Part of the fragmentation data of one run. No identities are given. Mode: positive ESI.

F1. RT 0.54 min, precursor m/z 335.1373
strong (>30%): 335.139
medium (5-30%): 136.942 253.116
weak (<5%): 176.876 293.135 275.091 138.941 234.914 234.932 195.037 123.043 277.149 138.933 236.916 112.899 197.083 94.926 260.128

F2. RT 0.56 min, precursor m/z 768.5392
strong (>30%): 376.258 393.285
medium (5-30%): 768.536 751.510

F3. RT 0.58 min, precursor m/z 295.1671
strong (>30%): 295.167
medium (5-30%): 237.082 195.037 116.968 235.049 277.126 123.079 136.942
weak (<5%): 277.220 109.104 221.120 149.024 57.077 95.087 278.181 237.149 219.139 199.029

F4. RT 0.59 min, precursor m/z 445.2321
strong (>30%): 445.238 59.063
medium (5-30%): 410.229 392.228 347.128 428.252
weak (<5%): 140.071 385.150 371.193 363.185 347.143 347.161 123.080 385.244

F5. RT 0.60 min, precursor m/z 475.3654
strong (>30%): 475.366 376.259
medium (5-30%): 415.211 100.113
weak (<5%): 59.063

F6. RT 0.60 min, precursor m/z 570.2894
strong (>30%): 570.288 195.036
medium (5-30%): 116.969

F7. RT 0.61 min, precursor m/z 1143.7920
strong (>30%): 393.286 768.537 376.260
medium (5-30%): 751.510 1143.784

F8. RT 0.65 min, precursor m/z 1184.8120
strong (>30%): 434.312 809.563
medium (5-30%): 1184.815

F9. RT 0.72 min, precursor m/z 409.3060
strong (>30%): 392.255 308.198 374.245
medium (5-30%): 207.113 224.140
weak (<5%): 57.073

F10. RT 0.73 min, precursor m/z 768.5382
strong (>30%): 376.259 393.286
medium (5-30%): 768.535 751.509 392.254

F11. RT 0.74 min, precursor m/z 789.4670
strong (>30%): 414.215 789.477 398.242

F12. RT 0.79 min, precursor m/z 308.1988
strong (>30%): 308.197
medium (5-30%): 224.139 207.115 57.072 123.057
weak (<5%): 124.047 234.129 116.968 291.181 290.186 57.082 206.125 291.160 290.205 119.084 223.130 195.027

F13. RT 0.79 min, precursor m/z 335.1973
strong (>30%): 335.199
medium (5-30%): 59.063 317.209
weak (<5%): 195.049 161.105 256.967 135.119 123.076 67.059 139.078 168.091 112.892 98.066

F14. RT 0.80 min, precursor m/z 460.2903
strong (>30%): 460.289 308.200 392.263 392.245 443.252
medium (5-30%): 385.215 443.283 237.167 121.100 443.228 425.269 425.300 407.319 59.063 97.066 116.972 443.303
weak (<5%): 115.075

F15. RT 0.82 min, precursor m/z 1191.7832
strong (>30%): 392.255 800.525 783.499 409.282
medium (5-30%): 1191.778 1174.749

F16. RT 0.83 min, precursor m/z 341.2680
strong (>30%): 281.156 263.146
medium (5-30%): 185.092 59.063 247.047 264.145 123.080 235.151 165.071 98.983 306.252 228.087 101.063
weak (<5%): 109.104 167.087 265.058 133.089

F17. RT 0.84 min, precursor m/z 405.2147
strong (>30%): 405.216 59.063
medium (5-30%): 349.184 388.194 388.220 323.194
weak (<5%): 225.115 323.124

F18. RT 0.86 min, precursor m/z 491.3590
strong (>30%): 491.356 392.256 308.197
medium (5-30%): 374.245 195.038 100.114 207.112
weak (<5%): 431.177 474.272

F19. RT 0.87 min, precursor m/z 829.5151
strong (>30%): 392.254
medium (5-30%): 409.280 829.510 812.494 374.240
weak (<5%): 308.197

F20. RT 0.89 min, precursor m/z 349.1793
strong (>30%): 277.124 349.180
medium (5-30%): 249.127 231.107 213.092 105.035 119.087 291.140 200.083 153.055 321.183 218.111 91.056 278.135 233.132 185.097 105.072
weak (<5%): 307.981

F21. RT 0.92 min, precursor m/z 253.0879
strong (>30%): 195.036 116.968 59.064
medium (5-30%): 134.981 197.117

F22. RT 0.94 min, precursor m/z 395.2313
strong (>30%): 395.233 378.266 59.063
medium (5-30%): 335.220 332.215 119.087
weak (<5%): 378.174 377.263 332.172 304.190 120.093 294.212

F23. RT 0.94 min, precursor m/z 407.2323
strong (>30%): 407.234 59.063
medium (5-30%): 390.278
weak (<5%): 347.174 308.192 286.937

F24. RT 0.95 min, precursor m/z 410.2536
strong (>30%): 393.256 393.216 410.254 375.246
medium (5-30%): 309.199 119.086 308.197 149.024 139.077

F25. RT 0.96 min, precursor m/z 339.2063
strong (>30%): 59.062 158.995
medium (5-30%): 219.018 98.976 321.195 278.953 219.059 256.964 322.185 279.070 237.029 250.178 216.936 177.008 321.234 119.088 304.236 197.081

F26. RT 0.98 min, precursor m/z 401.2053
strong (>30%): 59.063 401.204
medium (5-30%): 296.958 300.147

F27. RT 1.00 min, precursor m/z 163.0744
strong (>30%): 105.035 163.076 77.040
medium (5-30%): 91.055
weak (<5%): 107.067 53.042

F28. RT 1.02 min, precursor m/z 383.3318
strong (>30%): 383.331
medium (5-30%): 59.063 323.177 347.292 323.018
weak (<5%): 325.288 331.263 365.318 366.264 365.300 81.072 175.114 348.297 97.105 322.909 257.156 219.049 189.171

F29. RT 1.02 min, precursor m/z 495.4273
strong (>30%): 495.424 184.072
medium (5-30%): 375.138 331.163 59.064 435.210 195.038 486.830 435.158 478.229 437.364 185.073 374.950 334.141 437.392
weak (<5%): 158.997 99.084 123.084

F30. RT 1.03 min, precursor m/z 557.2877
strong (>30%): 385.272 499.278 363.240 270.079 385.287
medium (5-30%): 497.212 512.217 272.081 269.080

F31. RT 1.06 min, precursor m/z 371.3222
strong (>30%): 268.263 59.062
medium (5-30%): 195.034 329.004 354.275 313.185 354.232 311.015 161.144 336.283 353.284 129.055 135.119 315.139
weak (<5%): 293.002 109.102 329.970

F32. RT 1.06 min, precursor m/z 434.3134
strong (>30%): 434.308
medium (5-30%): 59.062
weak (<5%): 302.190 417.210 417.260 191.119 119.088 320.299 157.080 254.156 115.079 114.092 415.977 399.342 239.175 417.235 99.046 85.066

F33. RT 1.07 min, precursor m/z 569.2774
strong (>30%): 569.277 184.073
medium (5-30%): 59.063 185.076
weak (<5%): 551.323 125.000 489.312

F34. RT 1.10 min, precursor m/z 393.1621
strong (>30%): 376.258 393.161
medium (5-30%): 275.083 302.186 119.086

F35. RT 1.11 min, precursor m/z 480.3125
strong (>30%): 380.170 223.065 463.252 207.036 59.062
medium (5-30%): 359.974 420.147 471.826 281.057 420.174 225.043 355.062 297.082 463.283 195.032 436.291 393.257 392.200

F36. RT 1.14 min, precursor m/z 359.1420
strong (>30%): 359.137 342.099
medium (5-30%): 298.942 299.020 196.955 136.930 178.980 154.946 59.064 152.074 239.000
weak (<5%): 196.984 91.055 331.217 136.936 298.988 150.136 257.006

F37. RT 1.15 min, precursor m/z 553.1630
strong (>30%): 553.164 268.079

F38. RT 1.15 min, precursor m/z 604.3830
strong (>30%): 604.378
medium (5-30%): 263.165 207.101 177.127 587.221 531.310
weak (<5%): 163.077 184.075 545.274 546.339 508.167 475.218 587.245 219.145 87.050 475.239

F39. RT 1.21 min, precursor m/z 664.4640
strong (>30%): 664.459
medium (5-30%): 647.425
weak (<5%): 361.274 133.085 321.236 590.312 647.339 647.452 606.281 606.299 602.177 582.278 535.314 279.158 193.119 195.035 89.062 111.080

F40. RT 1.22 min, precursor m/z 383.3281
strong (>30%): 383.330
medium (5-30%): 325.285 59.064 301.143 366.299 365.311
weak (<5%): 366.188 135.116 271.152 208.170 353.136 95.087 249.268 357.020 325.227 81.072 123.124 121.099

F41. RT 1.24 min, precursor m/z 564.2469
strong (>30%): 564.242 503.188 521.203
medium (5-30%): 279.172 367.199 448.940 195.042 179.982
weak (<5%): 195.029

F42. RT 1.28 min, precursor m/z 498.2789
strong (>30%): 313.275 498.274
medium (5-30%): 480.270 360.944 326.271 481.376 393.233 481.218 239.235 363.145
weak (<5%): 378.015 372.972

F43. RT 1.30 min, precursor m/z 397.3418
strong (>30%): 397.345 59.064 216.950
medium (5-30%): 256.966 337.067 149.023 234.983 337.203 336.993 380.311 174.918 274.971 150.026
weak (<5%): 119.087 379.317 151.150 276.970 115.076

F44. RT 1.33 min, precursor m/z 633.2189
strong (>30%): 633.211
medium (5-30%): 515.137 555.166 574.183
weak (<5%): 437.089 119.086 574.353 397.064 321.027 91.061

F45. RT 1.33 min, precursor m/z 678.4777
strong (>30%): 678.472
medium (5-30%): 661.447 618.302
weak (<5%): 661.477 618.245 184.073 633.221 247.206 535.326 661.224 617.438 291.225 133.087 555.159 177.108 89.066 253.137 661.389

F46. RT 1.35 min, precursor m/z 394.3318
strong (>30%): 394.329 377.266
medium (5-30%): 227.198 259.133 333.192 195.124 377.328 232.980 377.209
weak (<5%): 181.084 377.183

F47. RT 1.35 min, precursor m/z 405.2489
strong (>30%): 405.252 303.181 375.252 291.193
medium (5-30%): 57.073
weak (<5%): 237.138 321.191 207.139 135.068

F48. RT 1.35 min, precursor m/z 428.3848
strong (>30%): 428.379 411.310 314.188 59.062
medium (5-30%): 411.344 411.264 410.291 411.228 393.303 313.180 411.272 71.087
weak (<5%): 393.332 319.254 263.197

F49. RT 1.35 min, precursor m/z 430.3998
strong (>30%): 430.402 59.063
medium (5-30%): 413.317 413.360 395.314
weak (<5%): 233.144 123.077 395.281 412.218 337.268 395.341 377.254 151.151 125.099 109.102

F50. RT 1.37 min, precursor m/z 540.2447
strong (>30%): 540.252 479.184
medium (5-30%): 523.231 343.194 405.131 497.195 497.215
weak (<5%): 445.189 179.979 192.953

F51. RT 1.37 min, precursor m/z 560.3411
strong (>30%): 501.226 502.316 479.181
medium (5-30%): 361.271 517.248 502.288 59.062 525.366 500.226 196.058 163.959 104.108 500.253

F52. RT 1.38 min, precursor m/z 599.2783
strong (>30%): 195.035 599.287
medium (5-30%): 116.967 405.263 553.246

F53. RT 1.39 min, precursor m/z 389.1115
strong (>30%): 195.035 116.968
medium (5-30%): 371.056 223.066 281.051 207.033 134.978
weak (<5%): 225.043

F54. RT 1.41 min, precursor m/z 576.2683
strong (>30%): 576.266
medium (5-30%): 533.227 435.250 455.186 479.188 413.271
weak (<5%): 516.243 473.191 164.009 487.214 496.416 120.967 540.244 479.397 518.319 518.340 435.298 473.211

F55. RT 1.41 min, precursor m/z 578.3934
strong (>30%): 520.339
medium (5-30%): 518.318 578.391 184.074 502.327 459.250

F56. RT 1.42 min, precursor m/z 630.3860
strong (>30%): 572.331 630.381 184.073
medium (5-30%): 568.232 479.182 540.241 570.237 518.322 343.196
weak (<5%): 542.248

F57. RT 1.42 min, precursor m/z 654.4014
strong (>30%): 654.406 618.376 594.306 184.073
medium (5-30%): 475.215 636.405 636.383 592.224 184.096
weak (<5%): 592.250 619.364 367.203 497.333 594.227 534.278 637.285 564.244 619.385

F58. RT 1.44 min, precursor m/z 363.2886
strong (>30%): 363.285
medium (5-30%): 268.140 346.191 119.083
weak (<5%): 59.062 240.107 167.101 251.039 140.920 303.015 262.087

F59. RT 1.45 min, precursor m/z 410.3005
strong (>30%): 410.297 149.024 393.243
medium (5-30%): 393.330 284.048 227.058 279.159 299.082 283.064 167.032 393.117 261.152 368.179 227.047 209.034 115.074 71.088 285.048

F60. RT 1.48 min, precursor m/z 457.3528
strong (>30%): 457.352 337.211 396.994 296.292
medium (5-30%): 397.229 59.063 274.974 399.098 399.368 256.970 217.019 317.177 232.983
weak (<5%): 180.969 314.986 293.003 222.095 195.040

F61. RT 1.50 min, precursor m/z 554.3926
strong (>30%): 496.337 184.073
medium (5-30%): 413.268 554.395
weak (<5%): 478.331

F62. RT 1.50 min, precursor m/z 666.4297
strong (>30%): 666.423
medium (5-30%): 184.072 649.203 586.465 607.293 631.345
weak (<5%): 496.334 515.312 606.259 571.171 531.133 525.327 453.079 518.315 648.378 86.099

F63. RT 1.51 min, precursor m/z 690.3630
strong (>30%): 496.340 184.074
medium (5-30%): 690.367 478.331

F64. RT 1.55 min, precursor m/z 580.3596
strong (>30%): 580.359 184.073
medium (5-30%): 522.355

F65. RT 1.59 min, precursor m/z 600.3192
strong (>30%): 518.320 600.321 459.249
medium (5-30%): 437.204 540.308 104.108

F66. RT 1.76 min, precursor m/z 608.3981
strong (>30%): 608.390 184.073 550.351
weak (<5%): 496.341 489.208 548.297 590.355

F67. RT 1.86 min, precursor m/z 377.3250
strong (>30%): 377.319 256.965
medium (5-30%): 274.973 195.122 359.308 195.037
weak (<5%): 98.975 319.193 71.088 342.238

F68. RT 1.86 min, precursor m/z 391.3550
strong (>30%): 391.354 149.022 59.062
medium (5-30%): 197.042 195.039 373.051 374.264

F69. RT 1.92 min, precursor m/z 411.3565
strong (>30%): 217.018
medium (5-30%): 411.351 59.064

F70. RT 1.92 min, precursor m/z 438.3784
strong (>30%): 421.354 438.376 239.147
medium (5-30%): 266.280 319.190 378.232 133.084 420.296 320.197 284.296 89.062 177.115 319.218 420.268 403.320 364.264 59.063
weak (<5%): 98.986

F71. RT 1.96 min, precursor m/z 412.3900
strong (>30%): 412.387 59.063
medium (5-30%): 218.025 217.017 395.315 352.028 377.307 198.080
weak (<5%): 395.229 395.257 149.022 161.136 197.082 293.013 121.098

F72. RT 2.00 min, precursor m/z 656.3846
strong (>30%): 515.368 656.394 598.391 516.363
medium (5-30%): 473.319 457.292 229.141 445.207 457.312 184.069

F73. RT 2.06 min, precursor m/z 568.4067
strong (>30%): 510.355
medium (5-30%): 184.073 568.406 492.343

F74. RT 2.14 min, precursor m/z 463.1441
strong (>30%): 281.051 223.065 355.068 297.083 207.032
medium (5-30%): 371.101 299.058 225.044 266.999 265.023 341.018 429.086 149.045 445.115 209.011 342.016
weak (<5%): 248.987 73.050

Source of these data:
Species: Mus musculus
Run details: method: positive ion mode; health: diabetic; material: Kidney; genotype: db/db diabetic
Dataset: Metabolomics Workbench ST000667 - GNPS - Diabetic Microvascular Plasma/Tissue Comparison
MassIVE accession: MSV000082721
